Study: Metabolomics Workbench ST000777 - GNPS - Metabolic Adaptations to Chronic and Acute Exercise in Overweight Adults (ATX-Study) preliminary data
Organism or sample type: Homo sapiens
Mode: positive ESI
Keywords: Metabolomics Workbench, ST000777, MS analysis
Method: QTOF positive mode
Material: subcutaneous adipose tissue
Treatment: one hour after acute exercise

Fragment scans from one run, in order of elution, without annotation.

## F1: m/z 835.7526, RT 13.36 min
445.200 | 1.4; 535.471 | 3.2; 536.479 | 8.5; 537.485 | 2.7; 538.498 | 7.2; 548.470 | 1.9; 549.495 | 1.6; 550.489 | 3.9; 561.486 | 3.6; 562.492 | 9.6; 563.497 | 2.6; 564.508 | 6.0; 575.501 | 5.2; 576.502 | 8.2; 578.526 | 1.6; 715.453 | 12.8; 775.486 | 2.6; 835.753 | 100.0

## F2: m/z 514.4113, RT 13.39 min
88.114 | 26.4; 301.141 | 2.6; 328.214 | 1.8; 385.170 | 7.0; 413.261 | 13.4; 429.229 | 10.5; 454.062 | 4.3; 454.190 | 4.3; 454.214 | 3.2; 514.412 | 100.0

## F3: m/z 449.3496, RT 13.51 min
59.063 | 100.0; 389.012 | 10.0

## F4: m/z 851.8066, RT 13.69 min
549.484 | 5.9; 550.490 | 9.7; 551.501 | 27.7; 552.505 | 44.3; 577.516 | 50.3; 578.520 | 100.0; 606.551 | 6.1

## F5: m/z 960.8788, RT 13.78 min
88.112 | 0.5; 100.114 | 1.5; 102.129 | 3.8; 575.493 | 1.3; 577.523 | 1.2; 603.533 | 4.9; 661.609 | 6.9; 663.609 | 1.8; 673.499 | 0.6; 854.721 | 0.6; 875.711 | 3.5; 878.723 | 10.1; 900.743 | 0.8; 925.786 | 5.8; 943.795 | 3.9; 960.883 | 100.0

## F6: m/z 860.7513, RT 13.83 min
549.490 | 4.7; 561.488 | 88.4; 563.502 | 100.0; 573.495 | 9.5; 575.503 | 43.8; 577.526 | 6.4; 587.503 | 43.0; 589.518 | 24.6; 601.521 | 58.5; 603.528 | 31.4; 795.521 | 7.0; 800.416 | 19.2; 800.443 | 18.3; 800.493 | 4.7; 800.561 | 4.7; 843.710 | 5.8; 843.733 | 4.8; 843.759 | 14.9

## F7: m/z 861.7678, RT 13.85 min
561.481 | 4.7; 562.493 | 4.9; 563.497 | 5.9; 564.501 | 10.6; 574.490 | 2.6; 575.503 | 5.0; 576.493 | 1.9; 576.514 | 3.3; 587.497 | 1.7; 588.504 | 2.8; 601.522 | 1.8; 602.525 | 9.4; 603.531 | 2.7; 604.548 | 2.7; 801.403 | 2.0; 801.536 | 2.3; 844.750 | 2.0; 861.770 | 100.0

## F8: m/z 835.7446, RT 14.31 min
535.476 | 6.0; 536.476 | 8.7; 537.493 | 5.1; 538.493 | 7.8; 548.471 | 1.9; 549.487 | 1.8; 550.484 | 2.7; 561.480 | 5.4; 562.492 | 9.6; 563.494 | 3.6; 564.500 | 3.6; 575.510 | 1.8; 576.506 | 9.7; 577.531 | 2.8; 578.520 | 2.0; 590.525 | 2.0; 715.459 | 17.6; 835.754 | 100.0

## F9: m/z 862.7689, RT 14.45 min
549.479 | 4.4; 561.480 | 6.8; 563.502 | 100.0; 565.512 | 11.0; 575.506 | 18.0; 577.516 | 25.0; 589.519 | 49.1; 591.527 | 10.5; 603.533 | 37.9

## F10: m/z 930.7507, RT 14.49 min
100.112 | 2.3; 601.512 | 7.8; 603.533 | 26.5; 605.544 | 2.9; 629.538 | 7.3; 630.554 | 4.6; 631.561 | 49.0; 632.566 | 2.2; 633.558 | 5.8; 633.584 | 4.2; 772.633 | 2.9; 785.615 | 2.6; 884.747 | 2.4; 913.775 | 2.8; 913.810 | 3.6; 913.848 | 2.0; 930.753 | 100.0

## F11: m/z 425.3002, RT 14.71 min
59.060 | 10.5; 88.114 | 25.7; 203.060 | 19.5; 244.915 | 100.0; 264.961 | 22.3; 304.981 | 8.0; 320.989 | 32.7; 364.969 | 52.3; 364.989 | 8.7; 365.020 | 43.6; 365.107 | 69.7; 425.305 | 65.9

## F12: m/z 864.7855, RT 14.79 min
563.494 | 4.2; 564.500 | 2.6; 565.516 | 17.8; 577.516 | 11.9; 579.540 | 0.9; 591.535 | 16.6; 605.538 | 3.7; 679.387 | 3.1; 864.792 | 100.0

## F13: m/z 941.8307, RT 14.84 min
59.064 | 2.4; 577.514 | 1.1; 856.741 | 23.2; 881.570 | 4.0; 881.745 | 10.8; 883.765 | 8.8; 941.825 | 100.0

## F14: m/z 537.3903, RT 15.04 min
147.068 | 1.0; 281.051 | 6.3; 282.051 | 6.7; 327.956 | 1.2; 477.207 | 1.8; 504.101 | 1.4; 504.115 | 0.7; 520.145 | 2.9; 537.394 | 100.0

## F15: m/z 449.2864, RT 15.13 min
59.064 | 16.7; 102.126 | 0.8; 388.935 | 1.0; 449.285 | 100.0

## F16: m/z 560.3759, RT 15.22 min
231.979 | 5.5; 292.010 | 4.4; 448.128 | 6.6; 477.014 | 3.4; 560.376 | 100.0

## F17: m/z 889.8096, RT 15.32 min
59.063 | 20.3; 589.516 | 48.8; 590.520 | 100.0; 591.531 | 19.9; 592.538 | 49.7; 601.515 | 30.0; 602.519 | 52.4; 603.532 | 25.5; 604.534 | 11.6

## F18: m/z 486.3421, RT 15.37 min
73.033 | 1.5; 87.044 | 2.2; 88.114 | 22.1; 269.110 | 1.0; 357.150 | 1.1; 425.963 | 4.9; 486.349 | 100.0

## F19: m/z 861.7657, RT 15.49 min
561.494 | 4.8; 562.478 | 4.6; 562.499 | 3.0; 563.517 | 3.7; 564.504 | 8.3; 573.481 | 2.1; 575.475 | 1.5; 575.507 | 1.5; 575.523 | 1.9; 587.509 | 2.3; 588.505 | 5.5; 601.510 | 6.3; 602.517 | 7.8; 604.521 | 1.5; 783.555 | 3.9; 800.430 | 2.6; 801.460 | 4.0; 861.766 | 100.0

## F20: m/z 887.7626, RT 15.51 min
59.063 | 30.0; 413.262 | 31.4; 497.282 | 27.5; 587.490 | 27.4; 587.510 | 47.4; 588.510 | 32.4; 589.486 | 25.0; 589.516 | 20.0; 589.539 | 37.5; 590.520 | 100.0; 600.513 | 25.2; 602.527 | 58.1; 805.533 | 46.7; 824.457 | 23.6; 827.681 | 41.4; 827.714 | 26.6; 870.751 | 48.6; 870.769 | 18.2

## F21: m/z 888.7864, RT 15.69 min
413.276 | 1.9; 575.505 | 2.2; 589.521 | 25.5; 591.531 | 13.0; 601.519 | 10.5; 603.533 | 10.1; 615.487 | 1.3; 615.530 | 5.7; 743.449 | 1.2; 871.741 | 3.6; 871.778 | 3.5; 888.796 | 100.0

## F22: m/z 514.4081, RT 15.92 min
88.114 | 27.1; 413.264 | 20.6; 514.411 | 100.0

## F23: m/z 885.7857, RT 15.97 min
59.063 | 1.1; 413.272 | 9.1; 495.289 | 4.4; 587.492 | 1.5; 590.532 | 1.5; 600.498 | 1.5; 601.497 | 1.0; 602.523 | 1.5; 603.522 | 2.9; 765.449 | 2.2; 800.668 | 6.2; 803.537 | 4.5; 825.496 | 2.9; 825.912 | 1.7; 827.720 | 5.2; 868.707 | 0.9; 868.750 | 2.4; 885.778 | 100.0

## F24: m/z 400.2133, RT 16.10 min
73.031 | 5.9; 88.113 | 24.3; 89.060 | 4.0; 121.064 | 3.2; 133.088 | 5.8; 165.090 | 4.0; 256.963 | 3.1; 271.154 | 41.6; 327.201 | 8.0; 338.966 | 2.8; 339.967 | 16.7; 355.197 | 11.6; 383.278 | 67.2; 400.218 | 100.0

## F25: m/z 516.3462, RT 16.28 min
88.117 | 1.7; 133.085 | 3.2; 133.984 | 1.1; 165.092 | 3.4; 209.106 | 3.6; 277.222 | 7.2; 315.175 | 2.2; 329.194 | 1.1; 359.193 | 3.2; 359.210 | 7.3; 365.111 | 1.8; 395.902 | 1.8; 412.133 | 2.5; 428.062 | 1.9; 432.976 | 1.9; 471.325 | 6.0; 499.172 | 2.1; 516.351 | 100.0

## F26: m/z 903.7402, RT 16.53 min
601.519 | 7.8; 602.521 | 13.3; 603.533 | 57.2; 604.536 | 95.1; 605.549 | 7.1; 606.553 | 9.7; 886.795 | 7.0; 903.738 | 100.0

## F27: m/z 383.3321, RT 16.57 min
59.064 | 1.3; 81.072 | 1.1; 88.112 | 4.0; 89.116 | 0.7; 102.127 | 0.9; 121.066 | 1.5; 157.102 | 0.7; 218.951 | 1.3; 256.963 | 1.5; 263.047 | 1.4; 271.153 | 5.1; 301.207 | 1.0; 322.934 | 1.2; 322.987 | 14.6; 323.030 | 2.7; 323.230 | 2.6; 339.009 | 4.2; 383.330 | 100.0

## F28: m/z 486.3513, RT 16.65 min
73.031 | 2.8; 88.114 | 23.4; 165.092 | 6.4; 183.109 | 1.1; 269.111 | 9.6; 322.024 | 6.0; 357.142 | 1.6; 357.162 | 7.9; 365.948 | 6.4; 381.957 | 4.9; 381.980 | 8.1; 398.075 | 6.6; 399.243 | 8.3; 425.968 | 3.4; 426.060 | 10.3; 426.250 | 23.2; 442.071 | 5.2; 486.346 | 100.0

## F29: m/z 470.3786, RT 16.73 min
88.113 | 29.7; 102.131 | 3.5; 349.982 | 3.2; 385.181 | 7.8; 410.012 | 5.8; 470.385 | 100.0

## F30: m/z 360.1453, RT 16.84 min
85.029 | 14.6; 105.031 | 15.6; 115.043 | 12.1; 127.031 | 15.9; 145.049 | 32.6; 163.070 | 100.0; 240.986 | 17.5; 256.962 | 7.2; 272.058 | 7.4; 277.954 | 9.4; 289.098 | 13.4; 299.885 | 17.6; 299.943 | 7.8; 299.964 | 14.6; 307.103 | 17.8; 325.102 | 12.2; 325.121 | 32.5; 343.154 | 34.4

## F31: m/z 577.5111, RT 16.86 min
102.130 | 5.3; 165.083 | 2.5; 186.996 | 7.7; 187.108 | 2.2; 265.254 | 3.2; 413.269 | 47.3; 517.299 | 3.3; 519.267 | 2.2; 560.244 | 10.2; 560.385 | 12.9; 577.515 | 100.0

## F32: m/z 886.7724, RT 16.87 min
413.271 | 1.0; 414.273 | 1.0; 496.268 | 1.7; 575.498 | 1.8; 587.507 | 6.2; 589.501 | 5.6; 589.520 | 16.1; 599.503 | 4.7; 599.517 | 1.2; 601.508 | 11.2; 601.536 | 1.9; 603.559 | 5.0; 615.531 | 1.3; 782.888 | 1.4; 826.434 | 2.9; 828.708 | 0.7; 869.770 | 13.5; 886.777 | 100.0

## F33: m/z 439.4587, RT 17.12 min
59.062 | 10.1; 88.114 | 100.0; 100.115 | 15.1; 102.127 | 23.8; 352.190 | 10.6; 357.151 | 7.1; 379.181 | 11.0; 379.233 | 25.7; 439.458 | 63.2

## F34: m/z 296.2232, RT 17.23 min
84.083 | 7.6; 87.045 | 16.0; 88.074 | 6.7; 88.112 | 13.4; 103.041 | 12.6; 131.075 | 6.8; 147.066 | 6.5; 149.022 | 63.0; 166.011 | 16.8; 184.018 | 16.9; 209.166 | 10.3; 213.129 | 6.9; 240.079 | 27.6; 251.150 | 21.6; 254.149 | 18.0; 279.148 | 65.4; 279.186 | 26.7; 296.221 | 100.0

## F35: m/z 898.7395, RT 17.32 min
577.521 | 8.1; 599.500 | 74.9; 601.515 | 100.0; 603.527 | 14.0; 625.523 | 4.1; 881.753 | 41.4

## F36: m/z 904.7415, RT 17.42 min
577.515 | 4.4; 603.533 | 54.5; 604.534 | 33.7; 605.546 | 89.7; 606.551 | 5.0; 607.559 | 4.6; 631.563 | 5.3; 887.800 | 5.4; 904.742 | 100.0

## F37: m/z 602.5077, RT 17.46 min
88.113 | 23.3; 212.116 | 9.7; 537.251 | 3.6; 602.511 | 100.0

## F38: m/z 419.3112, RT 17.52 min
71.087 | 6.7; 88.112 | 26.4; 89.118 | 18.5; 149.024 | 56.7; 167.034 | 4.7; 232.968 | 6.5; 256.963 | 15.7; 275.164 | 12.2; 280.913 | 12.3; 298.941 | 6.3; 298.958 | 14.8; 314.965 | 52.0; 336.198 | 6.7; 340.941 | 41.7; 358.952 | 53.2; 358.976 | 6.9; 359.003 | 9.3; 419.311 | 100.0

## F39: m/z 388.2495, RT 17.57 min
88.114 | 9.3; 102.131 | 4.3; 129.055 | 9.6; 133.088 | 6.5; 220.971 | 6.3; 327.910 | 15.3; 327.926 | 7.7; 327.955 | 33.2; 328.078 | 11.5; 328.094 | 5.1; 371.231 | 62.5; 371.314 | 57.0; 388.255 | 100.0

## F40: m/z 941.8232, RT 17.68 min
59.063 | 3.9; 88.117 | 0.7; 856.739 | 10.9; 881.588 | 0.5; 881.749 | 2.6; 883.770 | 2.1; 941.825 | 100.0

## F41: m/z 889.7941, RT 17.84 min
59.063 | 3.3; 590.523 | 6.4; 604.524 | 1.1; 774.708 | 4.9; 827.677 | 3.8; 872.789 | 5.2; 889.791 | 100.0

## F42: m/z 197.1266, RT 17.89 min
113.036 | 25.6; 136.921 | 17.9; 155.087 | 8.2; 155.101 | 13.6; 197.128 | 100.0

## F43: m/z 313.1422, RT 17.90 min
65.040 | 12.6; 91.055 | 93.1; 149.023 | 100.0; 184.096 | 7.1; 205.086 | 55.9; 239.073 | 16.1; 240.151 | 4.0; 268.145 | 12.8; 294.867 | 8.9; 296.189 | 9.0; 313.139 | 57.5

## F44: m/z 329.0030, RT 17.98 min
98.987 | 52.5; 133.085 | 3.6; 134.090 | 5.4; 174.989 | 14.0; 176.990 | 17.2; 250.998 | 7.4; 251.015 | 5.0; 252.991 | 12.4; 253.000 | 30.5; 269.112 | 10.3; 312.166 | 27.0; 329.006 | 100.0

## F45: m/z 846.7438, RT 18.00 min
547.469 | 20.5; 548.489 | 1.6; 549.490 | 24.4; 573.482 | 6.6; 573.500 | 6.2; 575.502 | 10.7; 575.530 | 1.1; 601.495 | 3.6; 601.521 | 10.7; 661.603 | 1.8; 829.719 | 3.3; 846.751 | 100.0

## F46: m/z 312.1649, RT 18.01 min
73.031 | 23.3; 89.062 | 10.7; 121.066 | 3.7; 126.093 | 2.7; 133.084 | 12.1; 165.085 | 3.1; 183.100 | 32.3; 239.147 | 53.1; 251.970 | 3.8; 267.132 | 5.7; 267.140 | 3.2; 267.151 | 11.0; 295.114 | 3.1; 295.132 | 4.1; 312.165 | 100.0

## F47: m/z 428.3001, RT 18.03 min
88.114 | 9.3; 89.059 | 0.9; 100.112 | 7.8; 100.127 | 1.5; 102.127 | 11.8; 121.064 | 4.4; 133.081 | 1.7; 165.087 | 5.4; 219.894 | 2.2; 271.153 | 22.3; 277.210 | 5.0; 299.149 | 20.9; 324.044 | 3.6; 367.917 | 3.8; 367.951 | 6.4; 428.298 | 100.0

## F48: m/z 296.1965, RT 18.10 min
87.047 | 14.1; 88.109 | 19.8; 103.043 | 12.3; 145.049 | 7.3; 149.021 | 32.2; 149.032 | 22.1; 166.002 | 10.7; 166.011 | 11.7; 167.068 | 7.8; 175.083 | 16.0; 194.089 | 12.6; 209.163 | 8.7; 251.151 | 67.0; 254.145 | 33.7; 279.104 | 10.1; 279.139 | 61.8; 279.154 | 10.1; 296.193 | 100.0

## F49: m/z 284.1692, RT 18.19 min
73.031 | 5.9; 88.116 | 6.5; 89.058 | 12.0; 127.085 | 10.4; 133.087 | 31.1; 177.115 | 9.2; 221.133 | 6.9; 239.146 | 100.0; 267.124 | 11.4; 267.150 | 49.2; 284.170 | 50.7

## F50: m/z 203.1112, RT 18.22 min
82.999 | 63.6; 101.008 | 19.3; 101.015 | 21.6; 111.007 | 6.5; 143.017 | 23.9; 143.056 | 100.0; 185.048 | 41.7; 203.112 | 64.5

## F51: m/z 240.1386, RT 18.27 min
73.029 | 24.7; 180.983 | 14.5; 195.127 | 55.4; 223.118 | 100.0; 240.137 | 76.3

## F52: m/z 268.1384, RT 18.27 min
73.031 | 66.6; 133.088 | 5.8; 143.155 | 23.9; 195.121 | 73.0; 223.120 | 100.0; 251.115 | 42.2

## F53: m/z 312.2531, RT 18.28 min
57.073 | 5.8; 73.029 | 37.3; 89.065 | 6.3; 121.067 | 8.5; 133.090 | 24.9; 165.092 | 5.9; 183.104 | 65.2; 210.118 | 6.7; 239.147 | 100.0; 252.036 | 4.9; 267.142 | 45.3; 270.187 | 10.1; 295.146 | 21.2; 295.225 | 10.6; 312.251 | 50.3

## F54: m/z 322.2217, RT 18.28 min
84.082 | 9.9; 86.096 | 15.0; 97.991 | 16.0; 98.975 | 5.4; 100.114 | 55.7; 154.963 | 26.8; 200.965 | 15.3; 200.978 | 61.1; 201.970 | 23.0; 201.978 | 77.9; 217.932 | 47.7; 221.087 | 32.1; 235.183 | 49.6; 239.149 | 100.0; 262.024 | 78.5; 262.985 | 52.4; 322.225 | 96.7

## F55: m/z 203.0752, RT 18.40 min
82.999 | 81.1; 101.008 | 54.4; 143.025 | 19.3; 143.057 | 100.0

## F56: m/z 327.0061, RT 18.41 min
88.110 | 4.6; 98.986 | 100.0; 174.991 | 77.4; 250.991 | 18.3; 251.004 | 30.0

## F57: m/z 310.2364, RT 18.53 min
57.071 | 3.8; 88.109 | 14.0; 88.121 | 4.7; 117.018 | 16.1; 275.163 | 8.2; 293.129 | 38.3; 293.166 | 4.3; 293.195 | 27.6; 310.235 | 100.0

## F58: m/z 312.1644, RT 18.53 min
73.031 | 24.2; 89.061 | 12.0; 121.067 | 10.0; 133.085 | 12.5; 133.096 | 4.2; 183.101 | 41.0; 239.151 | 84.3; 267.143 | 55.9; 284.177 | 6.1; 312.164 | 100.0

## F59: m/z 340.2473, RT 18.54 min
57.071 | 10.9; 73.032 | 4.0; 98.977 | 19.1; 102.131 | 8.7; 102.141 | 3.9; 159.034 | 4.8; 211.093 | 42.3; 213.126 | 4.2; 279.951 | 6.4; 340.245 | 100.0

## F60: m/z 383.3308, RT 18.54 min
130.933 | 25.0; 158.961 | 7.8; 172.943 | 4.9; 172.980 | 28.6; 198.961 | 5.3; 202.969 | 8.9; 216.983 | 7.3; 218.910 | 5.5; 218.941 | 8.3; 234.972 | 5.7; 256.964 | 14.0; 260.962 | 18.1; 271.149 | 8.2; 322.961 | 6.7; 322.986 | 100.0; 323.028 | 4.5; 339.005 | 28.6; 383.332 | 84.6

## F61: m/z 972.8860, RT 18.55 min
88.114 | 12.9; 770.725 | 3.8; 972.890 | 100.0

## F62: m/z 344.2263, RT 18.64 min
98.985 | 37.7; 174.991 | 27.2; 215.026 | 6.1; 250.999 | 32.4; 251.046 | 4.4; 327.007 | 72.4; 327.077 | 100.0; 327.200 | 10.8; 344.228 | 10.1

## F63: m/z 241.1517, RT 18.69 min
98.976 | 12.3; 180.978 | 100.0; 224.120 | 4.7

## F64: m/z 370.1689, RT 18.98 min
73.031 | 4.8; 88.114 | 11.5; 325.150 | 11.9; 370.171 | 100.0

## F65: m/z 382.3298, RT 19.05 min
88.113 | 86.7; 143.103 | 17.3; 154.931 | 31.6; 172.943 | 100.0; 173.949 | 19.1; 201.976 | 30.9; 214.952 | 47.8; 214.989 | 18.6; 215.954 | 16.0; 215.992 | 29.3; 216.931 | 26.7; 217.926 | 88.2; 217.958 | 42.8; 259.976 | 67.2; 260.961 | 58.5; 261.959 | 90.9; 321.973 | 19.5; 322.017 | 45.5

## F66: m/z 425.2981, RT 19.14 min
88.114 | 4.4; 172.980 | 100.0; 214.986 | 6.9; 215.027 | 36.8; 216.970 | 27.7; 259.014 | 10.1; 260.959 | 22.8; 261.000 | 27.9; 277.025 | 15.7; 303.009 | 10.9; 304.916 | 45.2; 304.970 | 41.1; 321.012 | 18.3; 364.983 | 43.4; 365.016 | 21.0; 425.301 | 45.3
